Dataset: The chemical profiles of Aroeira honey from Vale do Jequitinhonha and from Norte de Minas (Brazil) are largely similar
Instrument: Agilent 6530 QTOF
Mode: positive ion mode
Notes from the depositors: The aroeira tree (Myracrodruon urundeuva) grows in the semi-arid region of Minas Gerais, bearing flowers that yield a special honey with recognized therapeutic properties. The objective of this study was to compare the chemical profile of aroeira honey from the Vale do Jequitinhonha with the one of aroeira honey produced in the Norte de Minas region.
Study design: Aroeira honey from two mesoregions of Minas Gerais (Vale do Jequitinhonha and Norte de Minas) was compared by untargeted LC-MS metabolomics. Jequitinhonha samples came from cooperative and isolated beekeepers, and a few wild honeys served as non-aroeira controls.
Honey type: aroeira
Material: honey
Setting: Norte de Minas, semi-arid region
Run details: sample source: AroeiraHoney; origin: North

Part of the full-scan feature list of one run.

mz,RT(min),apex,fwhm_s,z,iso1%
161.063,4.53,9.7e2,5,-,-
193.928,4.53,9.7e2,3,-,-
234.149,4.54,1.5e3,26,-,-
179.071,4.55,1.1e3,14,-,-
123.046,4.55,9.2e2,6,-,-
124.040,4.56,1.3e3,9,-,-
122.054,4.56,1.0e3,22,-,-
324.156,4.57,2.2e3,13,-,-
279.162,4.57,1.6e3,6,-,-
125.023,4.57,1.2e3,6,-,-
140.957,4.58,1.8e3,38,-,-
149.060,4.58,1.5e3,5,-,-
127.007,4.59,1.7e3,10,-,-
345.138,4.59,1.2e3,7,-,-
258.136,4.59,1.1e3,4,-,-
133.928,4.61,1.8e3,55,-,-
279.159,4.62,1.5e3,10,-,-
157.009,4.62,1.2e3,12,-,-
382.147,4.62,1.0e3,9,-,-
116.931,4.64,1.3e3,29,-,-
309.124,4.64,1.0e3,4,-,-
241.031,4.65,1.2e3,6,-,-
265.024,4.66,1.7e3,23,-,-
160.134,4.66,1.1e3,8,-,-
119.035,4.67,9.2e2,6,-,-
125.023,4.68,1.1e3,4,-,-
230.140,4.68,1.1e3,5,-,-
271.262,4.68,9.6e2,28,-,-
175.920,4.69,1.2e3,11,-,-
234.148,4.69,1.0e3,6,-,-
437.160,4.70,9.8e2,5,-,-
311.139,4.70,9.7e2,5,-,-
129.102,4.70,9.2e2,10,-,-
193.930,4.70,1.2e3,39,-,-
345.136,4.71,2.9e3,4,-,-
170.997,4.71,1.1e3,8,-,-
419.315,4.71,9.7e2,31,-,-
114.064,4.72,9.3e2,8,-,-
142.949,4.73,1.0e3,15,-,-
125.927,4.73,9.5e2,8,-,-
126.967,4.74,1.3e3,5,-,-
316.992,4.74,1.1e3,6,-,-
141.003,4.75,1.3e3,26,-,-
315.158,4.76,1.3e3,10,-,-
295.159,4.77,1.2e3,9,-,-
298.130,4.80,1.3e3,11,-,-
437.160,4.80,1.6e3,9,-,-
149.057,4.80,1.4e3,7,-,-
115.931,4.80,9.2e2,9,-,-
111.042,4.83,1.2e3,4,-,-
308.113,4.84,2.8e3,26,-,-
240.943,4.84,2.7e3,47,-,-
280.118,4.84,2.2e3,21,-,-
309.119,4.84,1.3e3,12,-,-
170.997,4.84,1.3e3,6,-,-
115.039,4.84,9.7e2,10,-,-
219.076,4.84,9.3e2,5,-,-
148.038,4.85,9.5e2,6,-,-
366.116,4.86,2.1e3,22,-,-
328.129,4.86,1.8e3,17,-,-
243.942,4.86,1.0e3,2,-,-
300.145,4.86,1.3e3,14,-,-
144.102,4.86,1.1e3,19,-,-
141.002,4.86,1.1e3,6,-,-
217.106,4.86,1.1e3,7,-,-
114.950,4.86,9.9e2,20,-,-
237.087,4.87,2.5e3,7,-,-
128.049,4.88,1.4e3,9,-,-
120.910,4.88,9.5e2,8,-,-
282.133,4.89,1.9e3,27,-,-
175.920,4.89,1.2e3,11,-,-
188.128,4.90,2.1e3,10,-,-
122.967,4.91,1.7e3,31,-,-
346.140,4.91,1.2e3,11,-,-
148.044,4.91,9.6e2,5,-,-
216.123,4.91,1.6e3,12,-,-
254.996,4.91,9.7e2,4,-,-
295.163,4.91,9.3e2,5,-,-
132.102,4.94,1.8e3,12,-,-
274.100,4.96,1.4e3,6,-,-
236.149,4.96,1.3e3,9,-,-
300.143,4.97,1.4e3,10,-,-
118.066,4.97,2.2e3,9,-,-
318.008,4.97,1.2e3,7,-,-
435.147,4.98,2.7e3,9,1,19
119.086,4.98,1.0e3,7,-,-
329.085,4.99,2.7e3,9,-,-
241.944,4.99,2.5e3,80,-,-
236.153,4.99,1.1e3,3,-,-
137.060,5.00,3.4e3,10,-,-
109.065,5.00,1.8e3,8,-,-
339.125,5.00,1.3e3,6,-,-
102.947,5.00,9.1e2,12,-,-
107.050,5.01,2.7e3,6,-,-
437.164,5.01,2.5e3,14,-,-
365.106,5.01,1.9e3,20,-,-
220.029,5.01,1.3e3,6,-,-
316.997,5.01,1.2e3,33,-,-
103.055,5.02,1.7e3,7,-,-
122.025,5.02,1.2e3,8,-,-
180.976,5.02,1.0e3,6,-,-
297.241,5.03,1.3e3,11,-,-
165.094,5.03,1.1e3,3,-,-
108.081,5.03,9.7e2,8,-,-
124.965,5.04,1.0e3,4,-,-
167.034,5.05,1.2e3,22,-,-
141.959,5.06,1.5e3,25,-,-
204.059,5.06,1.3e3,13,-,-
100.932,5.07,2.1e3,67,-,-
154.976,5.07,1.1e3,6,-,-
116.933,5.07,1.1e3,6,-,-
124.991,5.07,9.7e2,15,-,-
353.304,5.08,1.3e3,16,-,-
115.038,5.08,9.9e2,5,-,-
265.023,5.09,1.2e3,6,-,-
392.285,5.09,1.2e3,4,-,-
279.160,5.10,1.8e3,21,-,-
229.155,5.11,2.9e3,41,-,-
339.128,5.11,1.6e3,8,-,-
144.103,5.11,1.3e3,7,-,-
193.929,5.11,1.1e3,8,-,-
284.149,5.12,1.4e3,5,-,-
179.071,5.12,9.9e2,10,-,-
258.134,5.13,1.7e3,21,-,-
248.149,5.13,1.1e3,14,-,-
144.980,5.13,9.6e2,9,-,-
198.932,5.13,9.6e2,4,-,-
230.140,5.14,1.8e3,13,-,-
121.029,5.16,2.9e3,19,-,-
161.062,5.16,2.2e3,27,-,-
149.061,5.16,2.0e3,12,-,-
297.241,5.16,1.8e3,22,-,-
315.157,5.16,1.7e3,21,-,-
109.944,5.16,1.5e3,5,-,-
143.034,5.16,1.4e3,12,-,-
137.964,5.16,1.3e3,38,-,-
337.081,5.16,1.2e3,6,-,-
295.161,5.16,1.1e3,14,-,-
329.174,5.17,1.7e3,13,1,21
300.146,5.17,1.3e3,19,-,-
382.144,5.17,1.3e3,7,-,-
180.974,5.17,1.1e3,13,-,-
271.262,5.17,9.7e2,8,-,-
119.047,5.18,9.9e2,3,-,-
219.048,5.18,1.4e3,56,-,-
144.100,5.18,1.0e3,5,-,-
114.066,5.20,1.1e3,10,-,-
114.948,5.20,1.1e3,3,-,-
132.103,5.20,9.8e2,14,-,-
193.930,5.21,1.6e3,11,-,-
216.124,5.21,1.0e3,11,-,-
236.150,5.21,9.4e2,22,-,-
441.802,5.22,1.3e3,19,-,-
157.007,5.22,9.6e2,51,-,-
506.187,5.23,2.5e3,15,1,29
140.956,5.23,2.1e3,19,-,-
109.101,5.24,1.1e3,18,-,-
139.964,5.24,9.5e2,3,-,-
265.024,5.24,1.2e3,7,-,-
114.952,5.24,9.9e2,4,-,-
149.060,5.25,1.5e3,3,-,-
188.092,5.25,1.1e3,6,-,-
296.113,5.27,1.2e3,5,-,-
167.033,5.27,9.9e2,5,-,-
295.159,5.27,9.3e2,4,-,-
144.102,5.28,1.5e3,10,-,-
106.972,5.28,1.0e3,17,-,-
175.920,5.29,1.3e3,9,-,-
230.138,5.29,9.7e2,4,-,-
140.985,5.29,1.1e3,5,-,-
150.092,5.30,1.4e3,8,-,-
132.045,5.30,9.3e2,6,-,-
143.035,5.31,1.0e3,9,-,-
130.065,5.32,1.6e3,5,-,-
149.064,5.32,1.6e3,5,-,-
158.059,5.32,1.4e3,7,-,-
113.060,5.32,9.9e2,21,-,-
175.087,5.33,1.5e3,6,-,-
127.072,5.33,1.4e3,7,-,-
316.993,5.33,1.1e3,6,-,-
203.082,5.34,1.7e3,6,-,-
245.079,5.34,9.9e2,12,-,-
126.967,5.35,1.1e3,10,-,-
198.930,5.35,9.9e2,10,-,-
232.134,5.38,3.5e3,47,1,26
166.959,5.38,1.5e3,33,-,-
116.931,5.38,1.5e3,8,-,-
121.097,5.38,9.1e2,9,-,-
241.944,5.39,2.1e3,13,-,-
110.071,5.39,2.0e3,55,-,-
105.033,5.39,1.0e3,14,-,-
125.927,5.39,1.0e3,13,-,-
121.030,5.40,2.6e3,13,-,-
182.100,5.41,2.1e3,8,-,-
100.932,5.41,1.7e3,20,-,-
128.951,5.42,3.1e3,184,-,-
241.155,5.42,2.1e3,28,-,-
279.158,5.42,1.7e3,39,1,28
174.994,5.42,9.7e2,5,-,-
136.072,5.43,1.1e3,8,-,-
129.103,5.43,9.8e2,13,-,-
126.949,5.43,9.7e2,15,-,-
136.990,5.44,9.4e2,4,-,-
152.981,5.45,1.6e3,88,-,-
136.077,5.45,1.4e3,5,-,-
237.087,5.45,3.2e3,6,-,-
128.050,5.45,1.4e3,6,-,-
122.054,5.45,9.4e2,23,-,-
182.999,5.46,1.1e3,7,-,-
365.105,5.47,1.4e3,33,-,-
126.967,5.47,1.1e3,4,-,-
316.996,5.48,9.8e2,8,-,-
294.157,5.48,9.7e2,3,-,-
111.045,5.50,1.1e3,14,-,-
124.960,5.50,9.9e2,15,-,-
126.970,5.50,9.4e2,3,-,-
122.967,5.51,2.0e3,29,-,-
102.128,5.52,2.5e3,27,-,-
149.057,5.53,1.6e3,4,-,-
234.148,5.53,1.4e3,19,-,-
456.206,5.53,1.1e3,11,-,-
299.112,5.53,1.1e3,7,-,-
125.023,5.53,1.0e3,7,-,-
130.067,5.54,1.2e3,5,-,-
263.102,5.55,1.4e3,6,-,-
203.080,5.55,1.4e3,6,-,-
365.134,5.56,1.5e3,8,-,-
405.126,5.56,1.4e3,6,-,-
140.958,5.56,1.5e3,16,-,-
221.092,5.56,1.3e3,8,-,-
254.994,5.56,9.3e2,7,-,-
137.046,5.57,3.4e3,7,-,-
317.117,5.57,1.4e3,6,-,-
114.066,5.57,1.1e3,14,-,-
134.941,5.57,9.5e2,11,-,-
441.805,5.59,1.3e3,12,-,-
255.270,5.59,1.3e3,6,-,-
141.958,5.60,1.4e3,13,-,-
265.024,5.61,1.5e3,42,-,-
158.995,5.61,9.8e2,8,-,-
158.154,5.62,1.1e3,9,-,-
105.034,5.62,9.9e2,14,-,-
120.082,5.62,1.2e3,8,-,-
219.050,5.62,1.2e3,8,-,-
142.087,5.62,9.6e2,3,-,-
337.081,5.63,3.5e3,6,-,-
343.025,5.63,1.5e3,5,-,-
103.055,5.63,1.5e3,5,-,-
115.039,5.63,1.3e3,5,-,-
167.034,5.63,1.2e3,19,-,-
321.104,5.63,1.1e3,4,-,-
303.147,5.63,1.0e3,14,-,-
277.085,5.63,9.9e2,5,-,-
132.102,5.63,9.5e2,12,-,-
112.956,5.64,2.1e3,26,-,-
389.053,5.64,1.5e3,3,-,-
190.143,5.64,1.1e3,5,-,-
180.973,5.64,9.3e2,5,-,-
244.942,5.65,1.9e3,107,-,-
145.050,5.65,1.3e3,5,-,-
327.051,5.65,1.1e3,7,-,-
136.061,5.65,9.3e2,7,-,-
339.155,5.66,1.1e3,6,-,-
316.994,5.67,1.0e3,12,-,-
233.158,5.67,1.0e3,5,-,-
291.079,5.67,1.3e3,5,-,-
141.958,5.67,1.2e3,21,-,-
205.020,5.67,1.0e3,6,-,-
180.977,5.67,1.0e3,8,-,-
229.057,5.68,1.2e3,4,-,-
315.106,5.68,1.0e3,7,-,-
126.948,5.68,1.0e3,15,-,-
322.140,5.68,9.7e2,7,-,-
321.108,5.68,9.1e2,3,-,-
116.932,5.69,1.1e3,3,-,-
124.991,5.69,9.2e2,7,-,-
146.060,5.70,3.7e3,5,-,-
435.148,5.70,1.5e3,6,-,-
320.114,5.71,2.1e3,5,-,-
231.076,5.71,1.6e3,2,-,-
126.966,5.72,1.3e3,7,-,-
100.933,5.72,1.7e3,22,-,-
172.133,5.72,1.2e3,7,-,-
141.000,5.72,1.0e3,3,-,-
130.064,5.73,1.2e3,9,-,-
167.033,5.73,1.0e3,13,-,-
241.155,5.74,1.2e3,13,-,-
193.928,5.74,9.5e2,6,-,-
102.946,5.76,9.9e2,22,-,-
174.991,5.77,1.3e3,10,-,-
478.390,5.77,1.2e3,6,1,40
139.007,5.77,1.2e3,5,-,-
136.061,5.77,1.0e3,7,-,-
123.048,5.77,9.7e2,5,-,-
441.296,5.77,9.1e2,20,-,-
234.152,5.78,1.4e3,15,-,-
124.040,5.78,1.2e3,15,-,-
116.070,5.78,1.1e3,4,-,-
175.918,5.78,1.1e3,23,-,-
141.003,5.78,1.3e3,8,-,-
301.091,5.79,1.5e3,7,-,-
135.044,5.79,1.2e3,26,-,-
251.168,5.80,1.0e3,5,-,-
251.170,5.81,1.2e3,13,-,-
144.105,5.81,1.0e3,4,-,-
233.157,5.83,3.1e3,20,-,-
299.114,5.83,1.4e3,5,-,-
109.943,5.83,1.1e3,4,-,-
162.132,5.83,9.8e2,6,-,-
140.070,5.85,3.1e3,5,-,-
290.113,5.85,1.3e3,4,-,-
114.949,5.85,9.9e2,16,-,-
241.944,5.86,2.9e3,29,-,-
134.893,5.86,1.8e3,38,-,-
126.967,5.86,1.1e3,16,-,-
419.317,5.86,9.5e2,6,-,-
273.184,5.88,1.2e3,38,-,-
310.128,5.88,1.1e3,7,-,-
204.056,5.88,9.4e2,11,-,-
234.149,5.89,1.5e3,2,-,-
170.996,5.89,1.1e3,6,-,-
124.075,5.89,1.0e3,5,-,-
154.973,5.90,9.7e2,4,-,-
263.096,5.91,9.6e2,4,-,-
339.155,5.92,2.4e3,4,-,-
114.952,5.92,9.7e2,2,-,-
543.183,5.93,1.6e3,5,1,32
160.075,5.94,3.6e3,5,-,-
138.964,5.94,2.2e3,16,-,-
142.909,5.94,1.0e3,5,-,-
383.145,5.94,2.9e3,5,1,31
144.103,5.94,1.2e3,21,-,-
132.045,5.94,1.1e3,3,-,-
158.997,5.94,9.4e2,13,-,-
120.082,5.95,1.6e3,3,-,-
154.976,5.95,1.2e3,6,-,-
351.123,5.95,1.1e3,3,-,-
165.055,5.96,2.4e3,4,-,-
193.930,5.96,1.1e3,22,-,-
147.044,5.96,1.0e3,3,-,-
255.269,5.96,9.8e2,24,-,-
234.152,5.97,1.0e3,11,-,-
121.030,5.98,2.2e3,9,-,-
123.045,5.98,2.1e3,5,-,-
149.058,5.98,1.6e3,7,-,-
353.168,5.98,1.4e3,4,-,-
104.009,5.98,9.6e2,19,-,-
107.070,5.99,1.2e3,3,-,-
166.960,6.01,1.3e3,2,-,-
156.924,6.01,9.3e2,7,-,-
353.302,6.03,1.1e3,10,-,-
125.024,6.03,1.0e3,2,-,-
122.968,6.04,2.0e3,33,-,-
108.914,6.04,1.1e3,3,-,-
134.944,6.04,1.1e3,5,-,-
126.950,6.05,1.1e3,14,-,-
248.093,6.05,3.3e3,4,1,16
188.071,6.05,3.0e3,5,-,-
174.991,6.05,1.1e3,8,-,-
135.044,6.07,1.7e3,26,-,-
265.026,6.07,1.6e3,7,-,-
126.965,6.07,1.0e3,3,-,-
245.079,6.07,9.9e2,9,-,-
135.068,6.07,9.3e2,6,-,-
174.994,6.08,1.1e3,6,-,-
105.034,6.08,1.1e3,6,-,-
167.034,6.08,1.1e3,14,-,-
180.974,6.08,1.0e3,14,-,-
511.192,6.09,1.5e3,3,1,37
175.919,6.09,1.3e3,3,-,-
166.957,6.09,1.1e3,4,-,-
122.054,6.09,9.6e2,24,-,-
179.071,6.09,9.4e2,15,-,-
279.158,6.10,1.4e3,7,-,-
140.960,6.10,1.1e3,4,-,-
166.961,6.11,1.3e3,4,-,-
441.801,6.12,1.2e3,27,-,-
273.095,6.12,1.2e3,12,-,-
107.070,6.12,1.1e3,6,-,-
303.149,6.13,1.0e3,4,-,-
121.030,6.14,2.2e3,16,-,-
315.158,6.14,1.6e3,32,-,-
279.161,6.14,1.5e3,17,-,-
162.130,6.14,1.1e3,18,-,-
251.169,6.14,9.7e2,15,-,-
194.118,6.15,3.1e3,29,-,-
116.931,6.15,1.8e3,11,-,-
382.147,6.15,1.5e3,7,-,-
178.123,6.15,1.2e3,16,-,-
124.959,6.15,9.6e2,3,-,-
136.062,6.16,1.8e3,6,-,-
180.103,6.16,1.2e3,6,-,-
156.924,6.16,1.0e3,7,-,-
273.187,6.16,1.0e3,7,-,-
490.193,6.17,1.7e3,8,1,40
170.997,6.17,1.3e3,15,-,-
141.957,6.17,1.3e3,7,-,-
282.120,6.17,1.2e3,4,-,-
150.112,6.17,1.0e3,8,-,-
265.025,6.18,1.3e3,10,-,-
